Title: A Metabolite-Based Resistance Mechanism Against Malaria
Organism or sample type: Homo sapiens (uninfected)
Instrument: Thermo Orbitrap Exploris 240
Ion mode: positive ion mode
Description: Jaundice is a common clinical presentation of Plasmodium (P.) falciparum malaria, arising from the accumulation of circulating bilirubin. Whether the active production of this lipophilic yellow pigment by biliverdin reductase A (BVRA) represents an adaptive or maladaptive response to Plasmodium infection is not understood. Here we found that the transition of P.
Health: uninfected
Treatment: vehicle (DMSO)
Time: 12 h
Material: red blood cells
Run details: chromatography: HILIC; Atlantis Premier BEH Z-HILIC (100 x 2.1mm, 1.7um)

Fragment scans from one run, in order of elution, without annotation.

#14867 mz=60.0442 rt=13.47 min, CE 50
over 10% | 43.018 60.044
up to 10% | 42.034

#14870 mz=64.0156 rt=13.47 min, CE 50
over 10% | 40.461 53.306

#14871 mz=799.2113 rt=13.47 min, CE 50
over 10% | 1011.653 1260.310 2042.156 2228.795

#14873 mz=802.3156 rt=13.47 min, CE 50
over 10% | 84.081 86.096 88.921 110.071 706.333

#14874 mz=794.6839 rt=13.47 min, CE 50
over 10% | 94.165 227.664 232.785 280.490 438.273

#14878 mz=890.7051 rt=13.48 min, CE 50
over 10% | 467.187 553.311 577.317 654.355 667.355 767.448 768.448 772.424

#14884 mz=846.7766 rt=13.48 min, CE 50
over 10% | 416.254 428.642 447.642 448.347 472.808 520.634 537.096 615.367 623.892 631.135 708.634 758.155 775.391 811.343

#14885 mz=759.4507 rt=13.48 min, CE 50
over 10% | 618.143

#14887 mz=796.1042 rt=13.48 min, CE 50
over 10% | 110.072 129.919 274.168 689.597

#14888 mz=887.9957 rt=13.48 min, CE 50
over 10% | 102.942 150.975 499.949 723.611

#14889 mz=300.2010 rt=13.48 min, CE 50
over 10% | 78.854 94.093 95.577 206.303 264.676 291.925

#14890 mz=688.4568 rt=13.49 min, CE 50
over 10% | 188.242 234.049 418.500 646.287

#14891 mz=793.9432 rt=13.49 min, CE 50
over 10% | 270.113 598.841 765.971 783.965

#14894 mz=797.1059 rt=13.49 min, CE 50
over 10% | 654.354 700.067

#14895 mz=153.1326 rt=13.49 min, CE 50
over 10% | 89.097 136.106
up to 10% | 153.136

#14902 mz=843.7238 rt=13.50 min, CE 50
over 10% | 400.721 404.346 423.557 444.062 485.561 532.647 562.921 591.664 617.942 621.023 647.948 798.941 799.275 806.768

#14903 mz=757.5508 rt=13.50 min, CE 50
over 10% | 84.080 84.187 92.333 126.632 347.627

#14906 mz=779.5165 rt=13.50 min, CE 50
over 10% | 157.122 228.394 228.427 378.656

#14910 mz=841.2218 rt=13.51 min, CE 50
over 10% | 768.430

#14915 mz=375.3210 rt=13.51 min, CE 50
over 10% | 65.956 87.040 127.893 158.122 340.845

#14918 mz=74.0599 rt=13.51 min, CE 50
over 10% | 46.065
up to 10% | 74.060

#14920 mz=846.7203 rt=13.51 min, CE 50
over 10% | 1551.207 1717.817 2023.706 2454.131 4463.561 4556.908

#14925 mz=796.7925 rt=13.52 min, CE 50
over 10% | 587.770 773.429

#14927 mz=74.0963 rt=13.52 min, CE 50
over 10% | 46.065 74.096

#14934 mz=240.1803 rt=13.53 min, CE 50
over 10% | 53.636 58.834 70.687 106.695 164.370

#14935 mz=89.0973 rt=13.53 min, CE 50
over 10% | 60.452 89.097

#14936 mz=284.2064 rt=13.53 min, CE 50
over 10% | 51.051 70.734 72.289 83.153 95.830 121.352 169.359

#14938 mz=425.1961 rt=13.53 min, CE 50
over 10% | 81.905 95.060 219.071 278.144 375.885

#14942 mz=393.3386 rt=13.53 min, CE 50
over 10% | 136.818 251.168 322.253 383.163

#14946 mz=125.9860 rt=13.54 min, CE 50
over 10% | 51.908 84.960 108.044
